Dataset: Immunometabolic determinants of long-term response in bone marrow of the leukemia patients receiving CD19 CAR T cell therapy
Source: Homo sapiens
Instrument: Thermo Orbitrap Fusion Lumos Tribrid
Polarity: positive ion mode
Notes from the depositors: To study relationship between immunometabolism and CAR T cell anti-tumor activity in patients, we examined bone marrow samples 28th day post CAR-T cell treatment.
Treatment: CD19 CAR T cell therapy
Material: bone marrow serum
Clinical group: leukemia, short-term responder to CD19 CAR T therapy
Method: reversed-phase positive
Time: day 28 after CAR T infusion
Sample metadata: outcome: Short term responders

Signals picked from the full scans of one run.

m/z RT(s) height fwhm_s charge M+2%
402.011 90 7.6e5 2 - -
242.998 91 4.4e6 3 - -
233.982 91 3.3e6 3 1 -
142.982 91 2.2e6 5 - -
205.029 91 2.2e6 4 - -
313.024 91 2.2e6 3 - -
314.023 91 2.0e6 3 - -
188.987 91 1.8e6 5 - -
270.993 91 1.5e6 3 1 -
135.003 91 1.1e6 2 - -
215.003 91 1.1e6 3 - -
157.047 91 1.1e6 3 - -
130.966 91 1.0e6 5 - -
244.994 91 9.4e5 3 - -
140.987 91 9.2e5 5 - -
172.973 91 8.1e5 5 - -
168.981 91 7.8e5 5 - -
128.951 92 1.9e6 6 - -
141.959 93 2.7e6 11 1 -
125.986 93 1.2e6 9 - -
198.972 93 8.5e5 5 - -
113.964 93 1.9e6 10 - -
421.040 93 9.5e5 4 1 -
138.986 94 1.7e6 5 - -
340.003 94 1.1e6 3 - -
140.982 94 1.6e6 5 - -
241.023 94 1.2e6 6 - -
132.037 94 9.2e5 2 - -
349.018 94 7.9e5 4 1 42
220.045 95 1.4e6 6 - -
295.977 95 1.2e6 7 - -
287.651 95 5.4e6 3 2 -
278.645 95 2.9e6 3 2 -
574.294 95 1.1e6 3 1 -
214.086 97 5.2e6 6 - -
437.028 97 2.2e6 6 1 -
137.987 97 2.0e6 5 - -
446.023 97 1.7e6 6 1 7
129.018 97 1.1e6 5 - -
179.049 97 1.0e6 6 - -
197.059 97 9.8e5 6 1 -
132.037 97 9.3e5 4 - -
141.015 97 8.6e5 6 - -
139.003 97 8.3e5 5 - -
153.041 97 4.4e6 2 - -
433.003 97 2.1e6 5 1 -
210.061 97 2.1e6 5 1 -
441.998 97 1.5e6 5 1 -
247.008 97 1.2e6 7 - -
123.080 97 1.1e6 3 - -
138.986 98 1.9e6 6 - -
241.155 98 1.4e6 9 1 -
130.008 98 9.6e5 10 - -
202.119 98 3.2e6 5 1 -
129.052 98 2.0e6 2 - -
116.107 98 1.8e6 2 - -
140.982 98 1.7e6 3 - -
323.170 98 1.5e6 2 - -
194.118 98 1.2e6 4 - -
214.119 98 1.1e6 2 - -
204.134 99 1.3e6 3 - -
148.097 99 1.2e6 2 - -
131.053 99 8.0e5 2 - -
248.149 99 7.8e5 2 - -
121.065 99 1.7e6 2 - -
113.034 99 1.6e6 2 - -
288.190 100 2.6e6 3 1 -
227.998 100 1.9e6 2 - -
204.063 100 1.5e6 3 - -
137.060 100 1.1e6 3 - -
152.032 100 7.7e5 2 - -
174.124 101 1.2e6 3 - -
223.021 101 8.3e5 3 - -
125.986 102 9.7e5 3 - -
130.008 102 1.0e6 3 - -
146.081 103 1.4e6 3 - -
200.128 103 9.0e5 3 - -
141.959 104 2.1e6 5 - -
162.998 104 1.4e6 25 - -
125.986 104 1.2e6 5 - -
128.951 104 1.1e6 9 - -
217.960 104 9.1e5 9 - -
190.993 105 1.9e6 11 - -
130.008 105 1.1e6 8 - -
171.113 106 3.2e6 3 1 -
113.964 107 2.1e6 10 - -
329.020 108 8.5e5 4 - -
283.058 109 4.9e6 3 1 -
202.997 109 3.6e6 5 - -
420.074 109 2.4e6 3 1 -
316.033 109 1.9e6 3 - -
405.110 109 1.8e6 3 1 -
305.043 109 1.5e6 3 - -
202.032 109 1.5e6 6 - -
306.042 109 1.4e6 3 - -
244.023 109 1.3e6 6 - -
267.080 109 1.3e6 3 1 13
226.013 109 1.2e6 5 - -
429.090 109 1.1e6 3 1 -
218.005 109 1.0e6 4 - -
167.023 109 9.6e5 4 - -
201.991 109 8.7e5 5 - -
287.080 109 8.5e5 3 - -
126.091 109 8.2e5 16 1 -
411.079 109 8.1e5 3 - -
299.030 109 7.9e5 3 - -
325.049 109 7.7e5 3 - -
133.105 110 1.1e6 3 - -
128.951 111 1.2e6 3 - -
133.105 113 4.2e6 3 1 -
169.097 113 9.5e5 4 1 -
128.951 114 1.1e6 3 - -
140.982 115 2.1e6 17 - -
125.986 116 1.3e6 6 1 -
130.008 116 1.2e6 6 - -
138.986 118 2.6e6 20 - -
130.008 118 1.2e6 6 - -
240.073 121 3.3e6 5 1 -
184.992 122 1.6e6 5 - -
212.987 122 9.0e5 4 - -
248.075 122 8.1e5 5 - -
140.982 126 2.0e6 5 - -
130.008 127 1.2e6 4 - -
130.967 127 8.3e5 11 - -
167.163 128 3.2e6 5 1 -
126.091 128 7.7e5 13 - -
125.986 129 1.4e6 9 - -
113.964 130 2.1e6 9 - -
130.008 130 1.2e6 4 - -
141.959 133 3.3e6 28 - -
140.982 133 2.2e6 9 - -
130.008 133 1.3e6 3 - -
184.993 136 1.3e6 5 - -
130.008 137 1.3e6 3 - -
129.066 139 7.8e5 5 - -
159.056 141 3.8e6 5 1 -
125.986 141 1.5e6 6 1 -
140.982 141 2.2e6 6 - -
113.964 141 2.0e6 6 - -
125.986 142 1.5e6 5 1 -
130.966 142 8.3e5 4 - -
130.008 143 1.2e6 6 - -
138.986 144 2.7e6 34 - -
154.050 145 2.3e6 6 1 -
125.986 147 1.6e6 4 - -
130.008 148 1.3e6 2 - -
132.102 150 9.9e5 13 - -
130.008 152 1.2e6 6 - -
128.951 153 1.3e6 31 - -
447.107 153 3.9e6 6 1 2
130.966 153 8.6e5 10 - -
221.092 153 7.9e5 4 1 -
184.061 154 1.8e6 7 1 -
130.008 156 1.1e6 2 - -
184.992 157 2.5e6 5 1 10
128.951 157 1.3e6 10 - -
113.964 161 2.0e6 10 1 24
140.982 162 2.5e6 17 - -
130.008 162 1.3e6 5 - -
137.987 166 3.1e6 79 1 2
130.008 166 1.2e6 5 - -
158.961 166 6.3e6 248 - -
141.959 166 3.8e6 32 - -
141.978 166 3.5e6 220 - -
138.986 166 2.8e6 59 1 -
125.986 166 1.7e6 6 - -
186.956 166 1.6e6 247 - -
128.951 166 1.3e6 9 - -
126.091 166 7.6e5 5 - -
140.982 169 2.4e6 3 1 -
130.008 169 1.3e6 4 - -
125.986 172 1.7e6 13 - -
130.008 173 1.3e6 11 - -
140.982 173 2.2e6 5 - -
141.959 176 3.6e6 2 - -
128.951 176 1.3e6 4 - -
130.966 176 8.2e5 8 - -
116.966 177 5.4e6 3 - -
128.951 177 1.1e6 6 - -
140.982 178 2.3e6 5 - -
158.003 178 2.2e6 140 - -
125.986 181 1.6e6 3 - -
183.051 183 2.5e6 5 1 -
130.008 184 1.2e6 2 - -
167.056 185 1.1e6 6 1 -
141.959 186 3.7e6 13 - -
140.982 187 2.3e6 9 1 -
125.986 187 1.8e6 6 - -
128.951 187 1.1e6 11 - -
113.964 187 2.0e6 42 1 -
116.966 188 5.8e6 2 - -
116.966 190 5.8e6 2 - -
125.986 193 1.7e6 5 - -
130.008 196 1.2e6 4 - -
141.959 197 3.8e6 49 - -
128.951 197 1.1e6 6 - -
126.091 198 7.6e5 3 - -
130.008 199 1.2e6 2 1 -
116.966 201 5.8e6 2 - -
125.986 201 1.7e6 9 - -
